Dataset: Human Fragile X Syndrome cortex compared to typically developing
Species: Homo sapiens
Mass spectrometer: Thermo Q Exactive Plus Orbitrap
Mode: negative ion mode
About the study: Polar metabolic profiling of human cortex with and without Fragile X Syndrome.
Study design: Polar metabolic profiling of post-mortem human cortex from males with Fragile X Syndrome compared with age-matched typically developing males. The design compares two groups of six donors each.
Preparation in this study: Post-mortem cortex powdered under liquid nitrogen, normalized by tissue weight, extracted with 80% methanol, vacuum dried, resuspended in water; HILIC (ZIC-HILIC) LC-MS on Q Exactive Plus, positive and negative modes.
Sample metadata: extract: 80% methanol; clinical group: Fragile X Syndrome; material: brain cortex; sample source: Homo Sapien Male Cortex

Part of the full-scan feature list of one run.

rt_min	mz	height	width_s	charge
9.84	112.050	1.4e6	4	-
9.86	116.070	5.3e5	21	-
9.91	78.958	1.5e7	7	-
9.91	89.023	1.0e7	4	-
9.92	445.053	7.6e5	19	-
9.94	133.013	2.5e7	21	1
9.94	115.002	3.2e6	20	1
9.94	112.050	1.4e6	6	-
9.94	102.055	6.0e5	6	-
9.94	261.028	5.6e5	24	1
9.94	505.989	4.7e5	20	1
9.94	334.880	1.0e6	23	1
9.96	333.059	6.0e6	20	1
9.96	94.979	1.9e6	21	-
9.96	93.033	1.3e6	146	-
9.96	387.010	9.4e5	10	1
9.96	356.999	3.6e5	23	1
9.99	289.033	7.2e6	13	1
9.99	236.902	2.0e6	9	-
9.99	311.169	3.6e5	20	1
10.01	96.968	1.9e7	13	-
10.01	254.913	2.3e6	10	-
10.01	325.184	3.6e5	19	1
10.01	565.048	1.9e6	10	1
10.01	560.141	6.2e5	11	1
10.03	89.023	9.0e6	10	-
10.03	272.000	1.4e6	13	1
10.04	321.063	2.7e6	10	1
10.04	285.019	7.5e5	9	1
10.04	320.067	7.0e5	10	-
10.05	174.946	3.1e6	14	-
10.05	234.913	5.9e5	13	-
10.06	277.033	4.0e6	11	1
10.08	76.969	7.2e5	16	-
10.08	395.064	7.1e5	13	-
10.10	179.055	2.2e7	17	1
10.10	401.060	2.2e6	27	1
10.10	161.045	1.9e6	19	1
10.10	319.044	1.1e6	14	-
10.10	203.067	6.3e5	10	-
10.10	87.007	5.8e5	20	-
10.13	367.105	3.2e6	10	1
10.13	146.045	1.5e6	17	1
10.13	306.076	1.0e6	13	1
10.13	359.120	9.0e5	10	1
10.13	366.109	8.1e5	9	-
10.13	132.029	5.9e5	10	-
10.15	304.087	3.9e6	23	1
10.15	128.034	1.7e6	27	-
10.15	189.051	1.5e6	13	1
10.15	285.073	2.0e7	23	1
10.17	112.050	1.0e6	4	-
10.17	184.985	9.4e5	32	-
10.20	303.083	3.2e7	23	-
10.20	135.029	2.8e6	27	-
10.23	362.051	2.3e6	20	-
10.27	94.979	1.9e6	11	-
10.27	174.040	1.1e6	19	1
10.29	89.023	9.6e6	13	-
10.29	106.040	5.0e5	9	-
10.32	425.081	3.4e6	23	1
10.36	443.017	4.2e5	21	1
10.37	489.077	5.3e5	14	1
10.39	102.055	6.4e5	135	-
10.39	607.175	6.0e5	16	1
10.39	563.113	5.0e5	16	1
10.39	116.070	5.0e5	9	1
10.44	89.023	8.8e6	7	-
10.44	125.023	4.3e5	19	-
10.46	205.035	2.4e6	30	1
10.48	275.089	1.1e6	26	1
10.53	76.969	7.8e5	93	-
10.56	130.086	1.1e6	15	-
10.56	241.012	5.2e5	16	1
10.56	116.070	4.9e5	128	-
10.58	289.068	1.2e6	15	1
10.59	271.057	9.6e5	16	-
10.59	242.067	4.0e5	15	1
10.61	260.078	7.2e5	13	-
10.63	88.039	5.0e5	7	-
10.66	259.022	3.0e6	43	1
10.68	89.023	7.7e6	10	-
10.70	78.958	1.5e6	6	-
10.75	89.023	8.2e6	6	-
10.78	236.023	9.5e5	16	1
10.80	166.974	5.4e5	20	1
10.80	611.145	1.9e6	18	1
10.85	89.023	8.1e6	10	-
10.85	243.062	3.9e5	18	1
10.87	130.086	9.8e5	7	-
10.87	96.959	6.0e5	6	-
10.88	261.073	6.4e5	19	1
10.92	247.057	9.9e5	16	1
10.97	96.959	2.5e6	6	-
10.97	94.979	2.1e6	39	-
10.97	229.046	6.8e5	16	1
10.99	89.023	7.4e6	9	-
11.07	442.017	9.1e5	20	1
11.14	89.023	6.1e6	4	-
11.14	174.937	5.0e5	22	-
11.17	78.958	7.0e5	4	-
11.19	191.019	1.3e7	23	1
11.19	96.959	8.7e6	12	1
11.19	111.008	1.6e6	23	-
11.19	173.008	3.9e5	22	-
11.21	94.979	2.6e6	20	-
11.21	138.970	1.8e6	12	-
11.21	194.927	1.1e6	13	-
11.21	216.909	6.0e5	16	-
11.26	89.023	7.3e6	9	-
11.26	130.086	1.1e6	22	-
11.26	128.034	3.7e5	6	-
11.29	88.039	4.9e5	19	-
11.34	78.958	6.3e5	6	-
11.43	89.023	6.5e6	19	-
11.46	130.086	8.1e5	7	-
11.48	78.958	6.3e5	7	-
11.51	96.959	5.5e5	9	-
11.55	130.086	8.1e5	4	-
11.58	131.081	4.0e5	20	1
11.63	88.039	3.7e5	4	-
11.65	89.023	6.5e6	7	1
11.65	306.077	4.4e5	60	-
11.68	130.086	9.7e5	13	-
11.82	89.023	5.5e6	4	-
11.87	130.086	8.1e5	6	-
11.89	89.023	6.3e6	15	-
11.89	88.039	4.2e5	7	-
11.92	129.018	4.4e5	9	-
11.99	237.007	1.1e6	16	1
11.99	129.018	5.1e5	12	1
12.09	76.969	7.8e5	19	-
12.14	94.979	2.1e6	13	-
12.14	154.946	4.2e5	48	-
12.21	88.039	4.0e5	13	-
12.28	89.023	5.8e6	9	-
12.31	96.968	5.6e5	12	-
12.43	89.023	6.3e6	7	1
12.45	130.086	8.8e5	20	-
12.45	128.034	3.8e5	41	-
12.53	89.023	6.2e6	7	-
12.53	230.151	1.1e6	24	-
12.53	130.086	7.9e5	12	-
12.62	320.062	4.9e6	16	1
12.62	302.052	3.6e6	15	1
12.62	240.051	1.1e6	15	-
12.62	110.023	3.7e5	4	1
12.65	342.044	4.8e5	17	1
12.67	145.097	3.5e6	25	1
12.70	89.023	5.9e6	15	-
12.86	130.086	8.1e5	10	-
12.86	102.055	4.5e5	25	-
12.86	88.039	4.1e5	10	-
12.96	78.958	3.5e5	6	-
12.99	96.968	4.4e5	6	-
13.01	89.023	5.4e6	9	1
13.01	88.039	4.1e5	13	-
13.08	93.033	1.2e6	105	-
13.08	96.968	4.0e5	13	-
13.13	94.979	2.4e6	89	-
13.13	76.969	8.9e5	150	-
13.16	130.086	7.3e5	14	-
13.16	88.039	3.8e5	7	-
13.18	195.086	4.9e5	29	1
13.20	173.103	7.2e6	26	1
13.20	369.198	6.9e5	20	-
13.23	131.081	2.5e6	25	1
13.25	89.023	5.7e6	17	-
13.32	106.040	3.7e5	6	-
13.32	96.968	3.7e5	13	-
13.37	88.039	4.0e5	17	-
13.37	232.924	3.7e5	130	-
13.40	172.957	2.1e6	160	-
13.40	154.946	1.2e6	149	-
13.52	89.023	5.4e6	9	-
13.52	96.968	3.6e5	9	-
13.66	89.023	5.7e6	6	1
13.66	130.086	7.2e5	12	-
13.66	102.055	4.7e5	79	-
13.74	89.023	5.1e6	9	-
13.88	89.023	5.5e6	7	-
13.88	130.086	7.6e5	12	-
14.05	112.936	3.8e5	19	-
14.08	130.086	7.7e5	7	-
14.10	89.023	4.9e6	7	-
14.30	89.023	4.8e6	10	-
14.30	93.033	1.1e6	34	-
14.37	94.979	2.2e6	37	-
14.37	116.927	5.8e5	18	-
14.39	89.023	5.3e6	7	1
14.39	130.086	7.4e5	20	-
14.39	88.039	3.9e5	10	-
14.56	89.023	5.4e6	12	-
14.56	130.086	7.7e5	10	-
14.56	102.055	4.4e5	12	-
14.69	166.053	3.6e5	20	-
14.76	89.023	5.9e6	15	1
14.76	130.086	8.1e5	38	-
14.76	76.969	7.7e5	6	-
14.76	102.055	5.3e5	29	1
